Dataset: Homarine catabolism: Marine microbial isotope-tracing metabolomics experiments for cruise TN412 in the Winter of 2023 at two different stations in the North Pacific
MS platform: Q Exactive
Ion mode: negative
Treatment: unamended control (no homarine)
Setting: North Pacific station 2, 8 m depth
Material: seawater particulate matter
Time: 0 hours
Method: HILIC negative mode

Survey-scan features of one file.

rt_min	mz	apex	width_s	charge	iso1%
2.10	114.935	5.4e4	5	-	-
2.10	311.169	4.4e4	15	-	-
2.12	193.108	8.7e4	7	-	-
2.13	199.007	1.5e5	5	-	-
2.13	154.087	7.0e4	34	-	-
2.13	110.024	5.0e4	27	-	-
2.13	451.330	4.7e4	15	-	-
2.13	117.019	4.6e4	4	-	-
2.15	179.038	3.0e5	6	-	-
2.15	338.245	1.0e5	14	-	-
2.15	138.019	9.8e4	7	-	-
2.15	137.024	8.9e4	6	-	-
2.15	228.161	7.1e4	5	-	-
2.15	375.131	5.1e4	5	-	-
2.15	121.059	4.8e4	6	-	-
2.15	100.001	4.6e4	46	-	-
2.16	149.060	3.2e5	6	1	14
2.16	129.055	9.4e4	10	-	-
2.16	180.033	8.9e4	5	-	-
2.18	115.075	3.4e5	7	1	10
2.18	199.097	7.6e4	10	-	-
2.18	417.976	4.8e4	5	-	-
2.18	401.241	4.2e4	8	-	-
2.19	283.119	8.8e4	11	-	-
2.19	183.102	8.0e4	8	-	-
2.19	155.107	5.0e4	7	-	-
2.21	171.011	3.8e5	5	-	-
2.22	136.051	2.4e5	5	-	-
2.22	92.021	2.4e5	5	-	-
2.22	93.018	1.3e5	6	-	-
2.22	305.125	6.3e4	7	-	-
2.22	114.935	5.2e4	18	-	-
2.22	368.885	4.4e4	9	-	-
2.24	93.000	1.4e5	5	-	-
2.24	225.161	1.3e5	8	-	-
2.24	336.901	6.0e4	20	-	-
2.24	181.991	4.8e4	4	-	-
2.24	199.170	4.4e4	8	-	-
2.27	131.070	2.3e5	4	-	-
2.27	213.044	1.3e5	5	-	-
2.27	98.955	6.9e4	11	-	-
2.27	127.050	6.0e4	8	-	-
2.29	157.086	2.2e5	6	-	-
2.29	245.103	1.4e5	4	-	-
2.29	201.077	1.1e5	5	-	-
2.29	151.039	8.2e4	7	-	-
2.29	217.108	7.6e4	4	-	-
2.29	113.060	6.9e4	6	-	-
2.29	115.039	5.9e4	15	-	-
2.29	117.928	4.7e4	53	-	-
2.30	237.124	4.4e5	5	1	16
2.30	185.082	1.6e5	5	-	-
2.30	199.061	1.6e5	4	-	-
2.30	261.135	1.5e5	6	-	-
2.30	127.075	1.3e5	4	-	-
2.30	135.970	7.8e4	8	-	-
2.30	208.110	5.7e4	6	-	-
2.30	117.020	5.7e4	10	-	-
2.32	101.060	2.2e5	7	-	-
2.32	233.103	1.2e5	5	-	-
2.32	87.008	5.4e4	23	-	-
2.32	71.013	4.4e4	9	-	-
2.36	159.102	4.7e4	9	-	-
2.38	61.004	6.7e4	17	-	-
2.39	123.970	6.5e4	16	-	-
2.39	230.105	6.0e4	12	-	-
2.39	151.050	4.5e4	29	-	-
2.42	61.027	8.2e4	30	-	-
2.42	209.045	7.2e4	8	-	-
2.42	377.983	6.3e4	55	-	-
2.42	212.018	5.0e4	40	-	-
2.42	132.039	5.0e4	7	-	-
2.42	791.740	4.9e4	10	-	-
2.42	171.138	4.6e4	41	-	-
2.44	61.001	3.2e5	10	-	-
2.44	265.130	6.4e4	10	-	-
2.44	152.082	4.7e4	20	-	-
2.46	61.998	1.1e5	222	-	-
2.47	66.009	5.0e5	7	-	-
2.47	122.035	3.8e5	25	-	-
2.47	111.019	1.5e5	15	-	-
2.47	152.046	1.3e5	12	-	-
2.47	112.051	6.8e4	11	-	-
2.47	115.050	6.3e4	9	-	-
2.47	178.062	6.1e4	6	-	-
2.47	348.388	5.3e4	13	-	-
2.47	180.077	4.7e4	7	-	-
2.47	92.026	4.5e4	8	-	-
2.50	94.029	1.1e5	26	-	-
2.50	526.828	4.3e4	24	-	-
2.52	337.906	4.7e4	8	-	-
2.53	151.039	4.8e4	9	-	-
2.53	212.132	4.4e4	29	-	-
2.58	89.023	6.5e4	51	-	-
2.61	162.902	7.3e4	8	-	-
2.61	80.916	4.7e4	36	-	-
2.62	123.019	5.7e4	18	-	-
2.64	150.030	6.9e4	33	-	-
2.64	176.057	4.7e4	17	-	-
2.66	101.980	4.4e4	12	-	-
2.67	176.094	4.8e4	9	-	-
2.69	97.040	2.5e5	9	-	-
2.69	116.024	2.1e5	17	-	-
2.69	161.083	1.7e5	14	-	-
2.69	117.045	6.6e4	30	-	-
2.69	115.050	6.0e4	7	-	-
2.69	146.054	5.9e4	12	-	-
2.69	189.089	5.3e4	17	-	-
2.69	193.073	4.6e4	13	-	-
2.70	172.062	1.8e5	14	-	-
2.70	201.078	9.1e4	12	-	-
2.70	137.046	8.6e4	9	-	-
2.70	174.067	7.8e4	13	-	-
2.70	61.027	7.4e4	31	-	-
2.70	148.112	5.5e4	30	-	-
2.72	107.024	3.1e5	15	-	-
2.72	198.078	1.8e5	14	-	-
2.72	183.067	9.6e4	10	-	-
2.72	142.040	8.3e4	17	-	-
2.72	125.071	6.9e4	14	-	-
2.72	93.045	6.6e4	26	-	-
2.72	159.030	4.8e4	10	-	-
2.72	61.004	4.8e4	13	-	-
2.72	179.057	4.7e4	15	-	-
2.72	135.019	4.5e4	10	-	-
2.75	176.082	5.8e4	12	-	-
2.75	178.062	4.7e4	16	-	-
2.75	211.073	4.5e4	29	-	-
2.75	110.024	4.5e4	15	-	-
2.76	123.055	5.0e5	34	-	-
2.76	147.067	4.5e5	14	-	-
2.76	159.067	4.2e5	15	-	-
2.76	111.055	4.0e5	20	-	-
2.76	124.051	3.9e5	20	-	-
2.76	90.009	3.2e5	15	-	-
2.76	138.066	2.9e5	9	-	-
2.76	134.071	2.8e5	9	-	-
2.76	108.056	2.5e5	14	-	-
2.76	76.987	2.5e5	6	-	-
2.76	67.029	2.4e5	16	-	-
2.76	121.040	2.4e5	15	-	-
2.76	135.067	2.1e5	16	-	-
2.76	189.078	2.0e5	14	-	-
2.76	99.019	1.8e5	20	-	-
2.76	135.055	1.6e5	10	-	-
2.76	184.062	1.4e5	11	-	-
2.76	174.078	1.3e5	17	-	-
2.76	123.067	1.2e5	10	-	-
2.76	104.024	1.2e5	9	-	-
2.76	213.089	1.1e5	6	-	-
2.76	84.027	1.0e5	10	-	-
2.76	165.078	1.0e5	14	-	-
2.76	120.019	9.9e4	19	-	-
2.76	119.035	8.7e4	10	-	-
2.76	139.050	8.3e4	23	-	-
2.76	134.059	8.2e4	12	-	-
2.76	196.062	7.3e4	14	-	-
2.76	169.051	6.4e4	46	-	-
2.76	230.105	6.3e4	19	-	-
2.76	155.035	6.3e4	16	-	-
2.76	108.044	6.2e4	12	-	-
2.76	99.055	6.2e4	40	-	-
2.76	146.046	6.1e4	25	-	-
2.76	112.039	5.6e4	14	-	-
2.76	191.057	5.6e4	15	-	-
2.76	143.035	5.4e4	22	-	-
2.76	227.105	5.1e4	18	-	-
2.76	112.051	5.0e4	14	-	-
2.76	131.043	4.8e4	12	-	-
2.76	96.044	4.8e4	12	-	-
2.79	241.085	4.5e4	6	-	-
2.81	61.017	2.0e5	6	-	-
2.81	213.074	1.4e5	19	-	-
2.84	654.789	5.2e4	13	-	-
2.85	243.100	6.0e4	28	-	-
2.87	152.985	4.9e4	11	-	-
2.88	114.935	9.9e4	8	-	-
2.88	148.112	4.3e4	17	-	-
2.91	337.906	9.8e4	17	-	-
2.91	339.904	5.6e4	6	-	-
2.91	348.388	4.3e4	17	-	-
2.93	116.933	6.5e4	12	-	-
2.95	61.001	2.6e5	4	-	-
2.95	115.029	9.0e4	14	-	-
2.95	239.140	5.8e4	23	-	-
2.95	368.384	5.5e4	19	-	-
2.99	771.743	4.7e4	13	-	-
3.04	61.027	6.7e4	30	-	-
3.05	65.997	4.0e5	13	-	-
3.05	134.035	4.0e5	12	-	-
3.05	95.024	3.9e5	19	-	-
3.05	108.019	3.0e5	7	-	-
3.05	69.008	2.5e5	7	-	-
3.05	148.062	1.7e5	6	-	-
3.05	84.019	1.3e5	13	-	-
3.05	98.035	1.2e5	16	-	-
3.05	94.004	1.0e5	8	-	-
3.05	138.030	1.0e5	8	-	-
3.05	96.008	9.7e4	14	-	-
3.05	135.030	9.3e4	16	-	-
